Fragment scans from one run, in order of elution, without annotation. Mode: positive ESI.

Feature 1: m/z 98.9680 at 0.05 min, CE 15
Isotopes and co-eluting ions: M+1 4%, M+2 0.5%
85.698 ; intensité 100

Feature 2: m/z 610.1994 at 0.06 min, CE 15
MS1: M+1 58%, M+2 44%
221.080 ; intensité 33
222.080 ; intensité 15
266.996 ; intensité 49
267.999 ; intensité 13
281.050 ; intensité 24
282.047 ; intensité 11
355.073 ; intensité 100
356.071 ; intensité 24
400.987 ; intensité 21
401.987 ; intensité 15

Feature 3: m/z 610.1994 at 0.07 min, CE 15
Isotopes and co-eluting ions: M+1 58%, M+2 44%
73.039 ; intensité 15
221.080 ; intensité 69
222.082 ; intensité 20
266.997 ; intensité 83
267.996 ; intensité 22
281.045 ; intensité 19
281.051 ; intensité 46
355.070 ; intensité 100
356.071 ; intensité 23
400.988 ; intensité 23

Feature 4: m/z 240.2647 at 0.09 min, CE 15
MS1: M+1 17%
98.967 ; intensité 20
134.065 ; intensité 12
180.130 ; intensité 9
184.031 ; intensité 29
212.830 ; intensité 8
214.037 ; intensité 5
222.163 ; intensité 10
225.034 ; intensité 5
240.266 ; intensité 100

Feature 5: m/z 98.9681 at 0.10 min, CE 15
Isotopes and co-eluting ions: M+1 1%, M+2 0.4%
62.011 ; intensité 100

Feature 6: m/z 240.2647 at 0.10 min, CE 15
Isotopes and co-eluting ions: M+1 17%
98.967 ; intensité 3
101.938 ; intensité 5
139.981 ; intensité 5
145.957 ; intensité 3
160.080 ; intensité 4
185.032 ; intensité 4
191.996 ; intensité 9
200.967 ; intensité 12
208.036 ; intensité 5
240.264 ; intensité 100

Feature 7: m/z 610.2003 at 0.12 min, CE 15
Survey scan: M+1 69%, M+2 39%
147.060 ; intensité 16
221.081 ; intensité 35
266.996 ; intensité 64
267.994 ; intensité 23
281.050 ; intensité 42
355.072 ; intensité 100
356.072 ; intensité 37
357.068 ; intensité 13
400.986 ; intensité 14
610.206 ; intensité 16

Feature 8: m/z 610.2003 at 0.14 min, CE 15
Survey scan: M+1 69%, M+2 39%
221.078 ; intensité 25
222.078 ; intensité 13
266.995 ; intensité 36
267.999 ; intensité 12
281.048 ; intensité 33
326.968 ; intensité 11
355.072 ; intensité 100
356.072 ; intensité 44
356.080 ; intensité 14
357.070 ; intensité 21

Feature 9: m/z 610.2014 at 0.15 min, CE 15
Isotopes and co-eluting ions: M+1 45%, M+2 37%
221.082 ; intensité 68
266.997 ; intensité 69
281.048 ; intensité 62
282.051 ; intensité 23
355.072 ; intensité 100
355.078 ; intensité 34
356.071 ; intensité 43
357.076 ; intensité 19
400.990 ; intensité 24
610.196 ; intensité 26

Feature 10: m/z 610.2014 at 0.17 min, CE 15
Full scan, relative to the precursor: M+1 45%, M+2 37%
147.059 ; intensité 21
221.081 ; intensité 48
266.994 ; intensité 28
266.999 ; intensité 25
281.050 ; intensité 33
355.072 ; intensité 100
356.071 ; intensité 24
357.066 ; intensité 21
400.989 ; intensité 15
610.200 ; intensité 21

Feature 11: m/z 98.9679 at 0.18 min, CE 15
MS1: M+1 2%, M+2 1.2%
84.471 ; intensité 100

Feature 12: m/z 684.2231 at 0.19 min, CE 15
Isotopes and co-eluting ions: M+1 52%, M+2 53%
207.027 ; intensité 19
221.080 ; intensité 26
266.996 ; intensité 25
281.050 ; intensité 21
341.019 ; intensité 100
343.015 ; intensité 28
355.071 ; intensité 17
429.092 ; intensité 38
431.095 ; intensité 23
684.226 ; intensité 30

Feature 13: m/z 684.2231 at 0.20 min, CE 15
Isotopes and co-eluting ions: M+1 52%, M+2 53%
207.027 ; intensité 35
221.082 ; intensité 22
266.997 ; intensité 25
281.050 ; intensité 22
341.019 ; intensité 100
342.019 ; intensité 35
355.077 ; intensité 21
429.095 ; intensité 66
431.093 ; intensité 27
684.223 ; intensité 41

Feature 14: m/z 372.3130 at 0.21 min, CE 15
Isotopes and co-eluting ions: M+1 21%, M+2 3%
81.061 ; intensité 1
85.021 ; intensité 22
86.025 ; intensité 3
144.095 ; intensité 10
211.198 ; intensité 2
272.908 ; intensité 2
313.234 ; intensité 4
313.242 ; intensité 4
314.241 ; intensité 2
372.313 ; intensité 100

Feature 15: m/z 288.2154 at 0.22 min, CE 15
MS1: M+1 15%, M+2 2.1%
84.074 ; intensité 8
85.021 ; intensité 100
86.025 ; intensité 4
144.094 ; intensité 11
229.139 ; intensité 11
288.214 ; intensité 75

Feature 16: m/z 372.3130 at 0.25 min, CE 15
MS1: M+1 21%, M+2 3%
81.063 ; intensité 1
84.074 ; intensité 1
85.021 ; intensité 27
86.024 ; intensité 2
95.078 ; intensité 1
144.095 ; intensité 7
313.237 ; intensité 10
314.239 ; intensité 1
372.313 ; intensité 100

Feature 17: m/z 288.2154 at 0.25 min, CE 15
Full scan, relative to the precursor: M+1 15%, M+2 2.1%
84.074 ; intensité 3
85.021 ; intensité 100
86.026 ; intensité 3
127.105 ; intensité 8
144.095 ; intensité 18
229.139 ; intensité 18
230.143 ; intensité 4
288.215 ; intensité 71

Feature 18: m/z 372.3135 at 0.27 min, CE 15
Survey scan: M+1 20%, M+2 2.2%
85.021 ; intensité 27
86.023 ; intensité 1
95.079 ; intensité 1
144.095 ; intensité 5
229.211 ; intensité 1
313.236 ; intensité 9
314.241 ; intensité 2
372.313 ; intensité 100

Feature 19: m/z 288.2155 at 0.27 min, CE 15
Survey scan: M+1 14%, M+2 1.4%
84.073 ; intensité 4
85.021 ; intensité 100
86.025 ; intensité 8
127.106 ; intensité 6
144.095 ; intensité 13
229.139 ; intensité 14
230.143 ; intensité 4
288.216 ; intensité 70

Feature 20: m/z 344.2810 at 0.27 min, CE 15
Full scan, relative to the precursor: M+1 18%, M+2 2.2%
84.073 ; intensité 2
85.021 ; intensité 41
86.023 ; intensité 2
109.094 ; intensité 2
144.095 ; intensité 9
183.170 ; intensité 3
285.204 ; intensité 13
286.208 ; intensité 2
344.280 ; intensité 100

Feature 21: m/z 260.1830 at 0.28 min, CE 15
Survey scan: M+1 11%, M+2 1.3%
85.021 ; intensité 100
86.024 ; intensité 5
144.096 ; intensité 20
201.107 ; intensité 5
260.183 ; intensité 32

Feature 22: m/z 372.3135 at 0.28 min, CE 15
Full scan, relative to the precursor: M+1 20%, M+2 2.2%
85.021 ; intensité 25
85.094 ; intensité 1
86.025 ; intensité 1
95.079 ; intensité 1
109.094 ; intensité 1
144.096 ; intensité 7
313.237 ; intensité 11
314.242 ; intensité 2
372.313 ; intensité 100

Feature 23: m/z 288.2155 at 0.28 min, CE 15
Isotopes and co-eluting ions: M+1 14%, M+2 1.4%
84.074 ; intensité 4
85.021 ; intensité 100
86.024 ; intensité 8
127.104 ; intensité 5
144.095 ; intensité 14
229.140 ; intensité 19
288.216 ; intensité 98

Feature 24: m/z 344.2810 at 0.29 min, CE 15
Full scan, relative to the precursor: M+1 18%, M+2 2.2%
84.074 ; intensité 3
85.021 ; intensité 44
86.024 ; intensité 2
109.094 ; intensité 2
144.094 ; intensité 10
183.172 ; intensité 2
285.205 ; intensité 12
286.207 ; intensité 5
344.281 ; intensité 100

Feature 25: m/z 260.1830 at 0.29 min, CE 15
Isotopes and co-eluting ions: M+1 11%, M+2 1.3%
85.021 ; intensité 100
86.024 ; intensité 10
99.072 ; intensité 3
144.096 ; intensité 19
145.098 ; intensité 4
201.107 ; intensité 6
260.181 ; intensité 32

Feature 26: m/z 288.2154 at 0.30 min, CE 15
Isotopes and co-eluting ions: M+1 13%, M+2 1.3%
84.076 ; intensité 5
85.021 ; intensité 100
86.025 ; intensité 5
127.104 ; intensité 4
144.095 ; intensité 18
229.139 ; intensité 10
288.215 ; intensité 65

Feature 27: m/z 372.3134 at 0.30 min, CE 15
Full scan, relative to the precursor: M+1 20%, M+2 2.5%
69.063 ; intensité 1
85.021 ; intensité 27
86.024 ; intensité 2
123.110 ; intensité 2
144.096 ; intensité 6
145.099 ; intensité 1
211.199 ; intensité 1
313.235 ; intensité 6
314.241 ; intensité 3
372.313 ; intensité 100

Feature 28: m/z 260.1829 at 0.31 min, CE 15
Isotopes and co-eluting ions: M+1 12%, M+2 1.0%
84.074 ; intensité 6
85.021 ; intensité 100
86.025 ; intensité 5
144.096 ; intensité 16
260.182 ; intensité 30

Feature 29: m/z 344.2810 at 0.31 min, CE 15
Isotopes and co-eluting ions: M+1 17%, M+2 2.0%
81.063 ; intensité 2
84.072 ; intensité 2
85.021 ; intensité 40
85.095 ; intensité 2
95.077 ; intensité 2
129.073 ; intensité 2
144.095 ; intensité 5
285.205 ; intensité 13
286.207 ; intensité 5
344.280 ; intensité 100

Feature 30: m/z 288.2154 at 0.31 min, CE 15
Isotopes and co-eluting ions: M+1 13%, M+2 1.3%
85.021 ; intensité 100
109.094 ; intensité 3
127.103 ; intensité 5
144.096 ; intensité 24
190.131 ; intensité 4
222.938 ; intensité 4
229.134 ; intensité 6
280.983 ; intensité 7
288.217 ; intensité 60

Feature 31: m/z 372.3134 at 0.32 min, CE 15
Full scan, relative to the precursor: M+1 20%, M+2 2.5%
85.020 ; intensité 22
123.110 ; intensité 1
133.005 ; intensité 1
144.095 ; intensité 6
211.198 ; intensité 3
229.213 ; intensité 1
283.257 ; intensité 1
313.238 ; intensité 14
314.239 ; intensité 6
372.313 ; intensité 100

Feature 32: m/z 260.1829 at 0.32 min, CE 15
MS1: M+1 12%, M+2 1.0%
84.073 ; intensité 7
85.021 ; intensité 100
136.057 ; intensité 7
144.095 ; intensité 51
145.098 ; intensité 4
245.118 ; intensité 5
260.181 ; intensité 10

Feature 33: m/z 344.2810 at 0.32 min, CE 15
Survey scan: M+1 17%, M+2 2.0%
85.021 ; intensité 42
98.969 ; intensité 3
125.090 ; intensité 4
144.095 ; intensité 5
183.168 ; intensité 4
246.888 ; intensité 3
266.126 ; intensité 5
285.207 ; intensité 9
313.714 ; intensité 3
344.281 ; intensité 100

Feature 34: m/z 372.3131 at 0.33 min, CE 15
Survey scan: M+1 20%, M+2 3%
85.021 ; intensité 25
144.093 ; intensité 12
250.965 ; intensité 4
284.133 ; intensité 5
313.235 ; intensité 18
314.242 ; intensité 7
341.022 ; intensité 6
352.196 ; intensité 4
356.710 ; intensité 4
372.313 ; intensité 100

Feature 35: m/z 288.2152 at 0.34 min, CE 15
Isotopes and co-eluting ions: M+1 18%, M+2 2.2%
84.074 ; intensité 7
85.020 ; intensité 60
119.054 ; intensité 10
144.094 ; intensité 20
187.987 ; intensité 12
230.061 ; intensité 20
245.137 ; intensité 8
247.137 ; intensité 14
250.966 ; intensité 8
288.215 ; intensité 100

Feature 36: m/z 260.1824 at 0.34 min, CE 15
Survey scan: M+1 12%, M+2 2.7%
54.020 ; intensité 18
85.021 ; intensité 100
86.022 ; intensité 29
93.062 ; intensité 19
105.990 ; intensité 24
125.889 ; intensité 25
126.050 ; intensité 37
172.090 ; intensité 19
190.019 ; intensité 31
201.106 ; intensité 26

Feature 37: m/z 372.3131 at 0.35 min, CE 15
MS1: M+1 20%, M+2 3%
85.021 ; intensité 19
86.024 ; intensité 8
155.033 ; intensité 10
193.192 ; intensité 5
214.750 ; intensité 16
251.968 ; intensité 11
342.022 ; intensité 10
343.016 ; intensité 6
364.061 ; intensité 7
372.314 ; intensité 100

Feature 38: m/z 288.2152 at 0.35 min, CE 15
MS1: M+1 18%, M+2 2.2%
85.021 ; intensité 100
103.067 ; intensité 10
107.041 ; intensité 18
130.880 ; intensité 11
144.097 ; intensité 29
178.996 ; intensité 10
200.159 ; intensité 16
224.087 ; intensité 14
253.097 ; intensité 11
288.216 ; intensité 59

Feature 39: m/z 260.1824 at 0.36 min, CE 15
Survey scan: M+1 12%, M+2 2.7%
85.021 ; intensité 100
92.019 ; intensité 26
117.084 ; intensité 36
138.910 ; intensité 16
144.098 ; intensité 47
176.066 ; intensité 23
189.021 ; intensité 20
207.024 ; intensité 19
243.111 ; intensité 63
260.185 ; intensité 52

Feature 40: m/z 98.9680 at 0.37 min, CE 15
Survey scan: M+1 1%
55.779 ; intensité 100

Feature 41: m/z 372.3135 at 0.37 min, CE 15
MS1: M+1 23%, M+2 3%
85.020 ; intensité 35
87.027 ; intensité 10
209.008 ; intensité 15
222.930 ; intensité 10
269.994 ; intensité 12
276.025 ; intensité 10
282.316 ; intensité 14
313.239 ; intensité 10
343.007 ; intensité 11
372.312 ; intensité 100

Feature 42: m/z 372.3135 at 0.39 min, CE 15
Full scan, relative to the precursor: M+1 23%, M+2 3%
85.021 ; intensité 85
95.078 ; intensité 14
103.056 ; intensité 24
217.093 ; intensité 15
283.266 ; intensité 13
292.926 ; intensité 20
293.180 ; intensité 15
313.241 ; intensité 33
355.067 ; intensité 12
372.312 ; intensité 100

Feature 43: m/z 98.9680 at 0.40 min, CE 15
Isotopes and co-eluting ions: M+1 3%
79.261 ; intensité 100

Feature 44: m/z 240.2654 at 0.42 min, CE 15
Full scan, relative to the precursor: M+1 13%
105.038 ; intensité 8
125.033 ; intensité 7
160.981 ; intensité 6
184.031 ; intensité 21
191.998 ; intensité 5
194.226 ; intensité 5
200.096 ; intensité 11
201.084 ; intensité 6
211.049 ; intensité 13
240.265 ; intensité 100

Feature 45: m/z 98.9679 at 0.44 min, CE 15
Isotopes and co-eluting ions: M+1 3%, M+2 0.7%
92.017 ; intensité 100

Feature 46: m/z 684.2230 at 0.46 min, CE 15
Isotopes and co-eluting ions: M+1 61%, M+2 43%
207.028 ; intensité 43
266.996 ; intensité 22
281.049 ; intensité 31
324.987 ; intensité 22
341.019 ; intensité 100
355.068 ; intensité 41
356.077 ; intensité 25
429.093 ; intensité 67
430.095 ; intensité 25
684.223 ; intensité 38

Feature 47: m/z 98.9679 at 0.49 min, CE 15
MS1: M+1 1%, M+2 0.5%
59.976 ; intensité 100

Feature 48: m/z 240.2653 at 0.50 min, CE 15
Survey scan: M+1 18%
84.072 ; intensité 8
98.967 ; intensité 9
158.064 ; intensité 5
158.090 ; intensité 7
159.058 ; intensité 5
182.993 ; intensité 11
188.983 ; intensité 8
208.967 ; intensité 5
225.042 ; intensité 8
240.264 ; intensité 100

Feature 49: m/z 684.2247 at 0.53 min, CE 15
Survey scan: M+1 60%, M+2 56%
147.059 ; intensité 23
207.029 ; intensité 28
221.081 ; intensité 26
266.997 ; intensité 23
341.019 ; intensité 100
342.018 ; intensité 27
355.069 ; intensité 33
429.094 ; intensité 62
430.091 ; intensité 26
684.222 ; intensité 43

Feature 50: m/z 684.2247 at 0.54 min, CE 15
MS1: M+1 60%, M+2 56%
207.025 ; intensité 23
221.080 ; intensité 20
281.048 ; intensité 31
341.018 ; intensité 100
342.021 ; intensité 18
343.016 ; intensité 16
355.072 ; intensité 27
429.098 ; intensité 21
430.096 ; intensité 16
431.095 ; intensité 19

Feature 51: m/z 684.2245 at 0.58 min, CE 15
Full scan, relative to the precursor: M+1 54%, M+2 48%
147.059 ; intensité 28
221.079 ; intensité 40
281.053 ; intensité 22
341.013 ; intensité 31
341.020 ; intensité 100
342.022 ; intensité 38
355.072 ; intensité 50
400.987 ; intensité 22
429.094 ; intensité 95
684.224 ; intensité 58

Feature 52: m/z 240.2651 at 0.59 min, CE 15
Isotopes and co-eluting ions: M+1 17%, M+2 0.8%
98.968 ; intensité 7
101.943 ; intensité 5
115.990 ; intensité 8
116.980 ; intensité 12
143.960 ; intensité 14
145.078 ; intensité 8
212.021 ; intensité 8
214.040 ; intensité 5
240.264 ; intensité 100

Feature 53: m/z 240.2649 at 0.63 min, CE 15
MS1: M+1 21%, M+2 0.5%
158.007 ; intensité 6
160.003 ; intensité 13
160.980 ; intensité 8
197.208 ; intensité 7
198.099 ; intensité 7
225.035 ; intensité 8
240.267 ; intensité 100

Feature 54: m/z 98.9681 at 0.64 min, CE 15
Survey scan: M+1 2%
72.846 ; intensité 100

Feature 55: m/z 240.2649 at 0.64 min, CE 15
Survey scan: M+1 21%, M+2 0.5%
93.062 ; intensité 5
97.985 ; intensité 5
101.942 ; intensité 7
102.947 ; intensité 8
140.945 ; intensité 10
141.062 ; intensité 6
158.893 ; intensité 8
184.027 ; intensité 5
225.037 ; intensité 8
240.266 ; intensité 100

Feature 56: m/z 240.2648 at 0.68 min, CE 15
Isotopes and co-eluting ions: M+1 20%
65.032 ; intensité 4
98.971 ; intensité 6
140.028 ; intensité 3
152.061 ; intensité 6
153.971 ; intensité 5
185.078 ; intensité 2
211.057 ; intensité 3
213.034 ; intensité 3
217.216 ; intensité 6
240.265 ; intensité 100

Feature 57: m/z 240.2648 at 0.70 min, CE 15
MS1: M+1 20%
98.968 ; intensité 14
101.940 ; intensité 17
106.896 ; intensité 5
138.998 ; intensité 4
158.002 ; intensité 4
165.132 ; intensité 5
212.236 ; intensité 7
222.121 ; intensité 6
226.253 ; intensité 4
240.266 ; intensité 100

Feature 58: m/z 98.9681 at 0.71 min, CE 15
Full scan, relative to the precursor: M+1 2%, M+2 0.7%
66.763 ; intensité 100

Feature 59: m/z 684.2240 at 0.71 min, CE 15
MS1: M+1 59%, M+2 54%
147.059 ; intensité 33
207.027 ; intensité 47
221.081 ; intensité 51
281.050 ; intensité 31
341.018 ; intensité 100
342.021 ; intensité 32
356.074 ; intensité 25
429.096 ; intensité 76
431.092 ; intensité 37
684.227 ; intensité 26

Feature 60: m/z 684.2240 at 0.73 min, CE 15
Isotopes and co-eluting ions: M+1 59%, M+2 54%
207.026 ; intensité 28
221.080 ; intensité 29
266.995 ; intensité 27
281.049 ; intensité 22
341.019 ; intensité 100
355.071 ; intensité 37
356.070 ; intensité 25
429.092 ; intensité 46
430.095 ; intensité 34
684.224 ; intensité 54

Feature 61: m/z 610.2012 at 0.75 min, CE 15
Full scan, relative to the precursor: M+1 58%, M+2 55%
147.060 ; intensité 21
221.080 ; intensité 53
222.082 ; intensité 21
266.997 ; intensité 93
268.995 ; intensité 19
281.050 ; intensité 56
355.071 ; intensité 100
356.074 ; intensité 69
400.987 ; intensité 27
610.198 ; intensité 19

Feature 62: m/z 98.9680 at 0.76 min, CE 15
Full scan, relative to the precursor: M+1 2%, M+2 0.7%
98.968 ; intensité 100

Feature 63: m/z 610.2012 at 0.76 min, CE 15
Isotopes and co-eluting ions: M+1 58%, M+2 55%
147.059 ; intensité 12
149.037 ; intensité 12
221.079 ; intensité 41
266.997 ; intensité 42
267.998 ; intensité 13
281.048 ; intensité 35
355.071 ; intensité 100
356.072 ; intensité 53
400.992 ; intensité 12
610.199 ; intensité 14

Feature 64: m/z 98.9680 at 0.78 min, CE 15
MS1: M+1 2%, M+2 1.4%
98.198 ; intensité 100

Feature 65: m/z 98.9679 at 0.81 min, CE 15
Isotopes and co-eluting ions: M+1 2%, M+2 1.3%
94.240 ; intensité 100

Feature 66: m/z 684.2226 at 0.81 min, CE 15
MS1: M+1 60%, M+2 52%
147.059 ; intensité 31
221.079 ; intensité 48
281.047 ; intensité 34
341.020 ; intensité 100
342.022 ; intensité 35
343.017 ; intensité 38
355.070 ; intensité 28
429.095 ; intensité 70
430.092 ; intensité 30
684.224 ; intensité 51

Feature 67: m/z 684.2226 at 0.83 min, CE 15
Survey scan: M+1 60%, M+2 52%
147.060 ; intensité 27
207.030 ; intensité 20
221.081 ; intensité 41
266.997 ; intensité 28
341.019 ; intensité 100
342.018 ; intensité 37
355.073 ; intensité 38
429.097 ; intensité 38
430.097 ; intensité 31
684.224 ; intensité 35

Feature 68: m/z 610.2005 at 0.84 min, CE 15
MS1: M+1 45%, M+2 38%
147.060 ; intensité 46
221.080 ; intensité 28
265.020 ; intensité 14
266.997 ; intensité 86
267.994 ; intensité 16
281.050 ; intensité 29
282.046 ; intensité 13
355.070 ; intensité 100
356.075 ; intensité 22
610.202 ; intensité 18

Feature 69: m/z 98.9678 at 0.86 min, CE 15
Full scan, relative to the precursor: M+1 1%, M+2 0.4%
52.782 ; intensité 100

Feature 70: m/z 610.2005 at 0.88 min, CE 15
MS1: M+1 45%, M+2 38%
221.079 ; intensité 33
222.080 ; intensité 13
266.996 ; intensité 54
281.050 ; intensité 35
326.968 ; intensité 13
355.070 ; intensité 100
356.074 ; intensité 30
357.070 ; intensité 25
400.992 ; intensité 14
610.195 ; intensité 23

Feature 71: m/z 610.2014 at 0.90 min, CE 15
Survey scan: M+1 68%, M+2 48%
147.058 ; intensité 23
221.080 ; intensité 31
266.997 ; intensité 43
268.993 ; intensité 13
281.048 ; intensité 52
355.071 ; intensité 100
356.070 ; intensité 31
357.065 ; intensité 11
400.988 ; intensité 23
610.201 ; intensité 40

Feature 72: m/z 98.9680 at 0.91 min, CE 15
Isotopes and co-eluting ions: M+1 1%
98.074 ; intensité 100

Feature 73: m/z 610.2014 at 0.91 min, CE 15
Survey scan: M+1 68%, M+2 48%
147.059 ; intensité 11
221.080 ; intensité 33
266.997 ; intensité 61
281.050 ; intensité 45
326.966 ; intensité 13
355.070 ; intensité 100
356.072 ; intensité 40
357.072 ; intensité 18
400.987 ; intensité 23
610.201 ; intensité 17

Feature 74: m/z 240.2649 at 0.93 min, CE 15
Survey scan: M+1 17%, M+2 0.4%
101.942 ; intensité 8
142.026 ; intensité 4
146.000 ; intensité 6
158.952 ; intensité 4
182.068 ; intensité 5
196.068 ; intensité 5
197.088 ; intensité 4
202.970 ; intensité 4
213.029 ; intensité 5
240.263 ; intensité 100

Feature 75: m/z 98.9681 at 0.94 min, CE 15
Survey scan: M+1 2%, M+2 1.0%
63.448 ; intensité 100

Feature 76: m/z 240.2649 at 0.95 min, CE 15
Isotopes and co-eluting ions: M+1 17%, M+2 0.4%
98.968 ; intensité 14
101.944 ; intensité 5
116.995 ; intensité 4
119.950 ; intensité 6
131.153 ; intensité 11
133.006 ; intensité 8
142.027 ; intensité 3
184.025 ; intensité 5
227.102 ; intensité 5
240.264 ; intensité 100

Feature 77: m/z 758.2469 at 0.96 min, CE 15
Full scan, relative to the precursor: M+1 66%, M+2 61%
147.059 ; intensité 20
221.080 ; intensité 23
281.049 ; intensité 100
282.049 ; intensité 27
283.044 ; intensité 15
341.020 ; intensité 23
355.077 ; intensité 15
415.041 ; intensité 23
503.117 ; intensité 14
758.245 ; intensité 30

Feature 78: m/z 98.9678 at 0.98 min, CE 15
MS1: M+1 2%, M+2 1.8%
98.053 ; intensité 100

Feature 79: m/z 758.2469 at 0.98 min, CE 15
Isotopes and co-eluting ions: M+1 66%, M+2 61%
147.059 ; intensité 26
207.028 ; intensité 18
281.048 ; intensité 100
282.050 ; intensité 29
283.049 ; intensité 17
341.019 ; intensité 39
342.019 ; intensité 20
429.097 ; intensité 21
503.120 ; intensité 12
758.244 ; intensité 41

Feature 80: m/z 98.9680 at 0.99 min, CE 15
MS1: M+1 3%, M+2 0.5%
93.508 ; intensité 100

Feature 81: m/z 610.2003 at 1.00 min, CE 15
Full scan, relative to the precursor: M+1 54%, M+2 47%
147.059 ; intensité 11
221.081 ; intensité 30
222.083 ; intensité 12
266.998 ; intensité 60
281.051 ; intensité 47
355.070 ; intensité 100
356.070 ; intensité 46
357.065 ; intensité 22
400.989 ; intensité 14
610.195 ; intensité 19

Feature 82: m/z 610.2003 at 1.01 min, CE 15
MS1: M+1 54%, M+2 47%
147.058 ; intensité 21
221.081 ; intensité 42
266.995 ; intensité 100
267.999 ; intensité 23
281.048 ; intensité 75
282.049 ; intensité 19
355.067 ; intensité 48
355.076 ; intensité 37
356.072 ; intensité 43
357.069 ; intensité 35

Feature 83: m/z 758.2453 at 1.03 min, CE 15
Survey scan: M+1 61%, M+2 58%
73.038 ; intensité 18
207.028 ; intensité 25
221.080 ; intensité 15
281.048 ; intensité 100
282.054 ; intensité 27
341.020 ; intensité 48
355.068 ; intensité 20
415.042 ; intensité 16
503.117 ; intensité 25
758.244 ; intensité 38

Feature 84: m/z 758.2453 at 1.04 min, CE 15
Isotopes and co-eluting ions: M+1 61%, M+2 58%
147.060 ; intensité 28
207.028 ; intensité 26
221.082 ; intensité 33
281.050 ; intensité 100
326.968 ; intensité 23
341.019 ; intensité 61
355.072 ; intensité 25
356.074 ; intensité 17
503.120 ; intensité 28
758.241 ; intensité 25

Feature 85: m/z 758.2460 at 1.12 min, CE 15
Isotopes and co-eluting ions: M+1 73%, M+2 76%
147.059 ; intensité 23
207.029 ; intensité 24
221.082 ; intensité 16
281.051 ; intensité 100
341.016 ; intensité 30
341.023 ; intensité 23
343.017 ; intensité 21
430.096 ; intensité 16
503.115 ; intensité 16
758.248 ; intensité 54

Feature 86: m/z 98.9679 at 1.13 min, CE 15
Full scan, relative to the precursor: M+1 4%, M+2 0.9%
94.251 ; intensité 100

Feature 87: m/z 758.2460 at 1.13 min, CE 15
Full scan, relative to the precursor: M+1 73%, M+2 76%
147.059 ; intensité 16
207.028 ; intensité 16
221.079 ; intensité 38
281.049 ; intensité 100
282.050 ; intensité 15
341.017 ; intensité 35
342.019 ; intensité 24
415.040 ; intensité 26
503.112 ; intensité 14
758.247 ; intensité 23

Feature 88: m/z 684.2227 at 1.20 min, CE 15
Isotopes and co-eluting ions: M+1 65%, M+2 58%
147.059 ; intensité 19
207.027 ; intensité 27
266.996 ; intensité 19
341.018 ; intensité 100
342.021 ; intensité 32
343.018 ; intensité 14
355.068 ; intensité 21
429.094 ; intensité 43
430.090 ; intensité 15
684.222 ; intensité 31

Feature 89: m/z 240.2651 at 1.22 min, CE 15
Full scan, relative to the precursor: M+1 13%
74.076 ; intensité 10
98.968 ; intensité 7
141.063 ; intensité 4
148.068 ; intensité 8
164.104 ; intensité 11
166.113 ; intensité 5
172.067 ; intensité 15
228.845 ; intensité 7
240.264 ; intensité 100

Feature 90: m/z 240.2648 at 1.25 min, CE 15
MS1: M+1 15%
84.073 ; intensité 9
98.932 ; intensité 5
98.967 ; intensité 13
101.943 ; intensité 9
138.950 ; intensité 5
184.026 ; intensité 9
213.033 ; intensité 7
226.159 ; intensité 13
228.038 ; intensité 5
240.265 ; intensité 100

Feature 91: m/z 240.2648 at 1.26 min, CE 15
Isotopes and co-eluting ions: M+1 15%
91.046 ; intensité 12
98.970 ; intensité 15
100.964 ; intensité 8
112.916 ; intensité 5
121.988 ; intensité 8
138.984 ; intensité 6
185.104 ; intensité 9
190.993 ; intensité 10
213.035 ; intensité 9
240.263 ; intensité 100

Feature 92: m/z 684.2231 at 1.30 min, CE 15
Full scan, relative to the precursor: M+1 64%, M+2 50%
207.027 ; intensité 21
221.080 ; intensité 31
266.997 ; intensité 18
281.048 ; intensité 24
341.019 ; intensité 100
342.018 ; intensité 35
343.013 ; intensité 22
355.071 ; intensité 37
429.092 ; intensité 49
430.094 ; intensité 19

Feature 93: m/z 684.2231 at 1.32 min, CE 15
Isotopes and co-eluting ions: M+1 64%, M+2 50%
207.028 ; intensité 44
221.080 ; intensité 36
266.993 ; intensité 24
281.050 ; intensité 32
341.020 ; intensité 100
343.014 ; intensité 24
355.070 ; intensité 26
429.094 ; intensité 56
430.095 ; intensité 26
684.226 ; intensité 55

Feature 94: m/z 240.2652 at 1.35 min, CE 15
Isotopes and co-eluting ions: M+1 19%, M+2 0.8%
112.951 ; intensité 4
124.092 ; intensité 6
141.974 ; intensité 5
144.046 ; intensité 3
144.076 ; intensité 4
168.169 ; intensité 4
171.058 ; intensité 3
195.019 ; intensité 4
225.035 ; intensité 5
240.264 ; intensité 100

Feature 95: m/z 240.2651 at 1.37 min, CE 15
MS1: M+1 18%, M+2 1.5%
97.010 ; intensité 9
97.983 ; intensité 3
98.969 ; intensité 12
117.890 ; intensité 11
119.076 ; intensité 4
152.076 ; intensité 8
180.171 ; intensité 10
213.035 ; intensité 5
227.101 ; intensité 5
240.264 ; intensité 100

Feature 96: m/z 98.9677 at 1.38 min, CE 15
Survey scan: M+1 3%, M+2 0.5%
90.131 ; intensité 100

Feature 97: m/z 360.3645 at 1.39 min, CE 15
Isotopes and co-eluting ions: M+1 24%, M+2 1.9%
91.046 ; intensité 14
188.162 ; intensité 1
268.297 ; intensité 43
268.703 ; intensité 2
269.303 ; intensité 10
360.366 ; intensité 100

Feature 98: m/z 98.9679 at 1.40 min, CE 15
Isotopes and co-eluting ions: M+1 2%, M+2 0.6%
92.451 ; intensité 100

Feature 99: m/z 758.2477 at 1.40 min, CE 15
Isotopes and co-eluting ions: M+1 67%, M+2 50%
89.884 ; intensité 20
207.028 ; intensité 16
221.080 ; intensité 53
281.049 ; intensité 100
282.045 ; intensité 19
326.966 ; intensité 20
341.018 ; intensité 50
342.017 ; intensité 16
415.044 ; intensité 16
758.248 ; intensité 29

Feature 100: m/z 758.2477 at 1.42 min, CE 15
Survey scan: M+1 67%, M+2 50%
147.058 ; intensité 18
207.029 ; intensité 16
221.080 ; intensité 27
281.050 ; intensité 100
282.049 ; intensité 35
341.018 ; intensité 45
355.073 ; intensité 24
415.042 ; intensité 13
429.093 ; intensité 25
758.245 ; intensité 44

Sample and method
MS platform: Waters SYNAPT G2-S
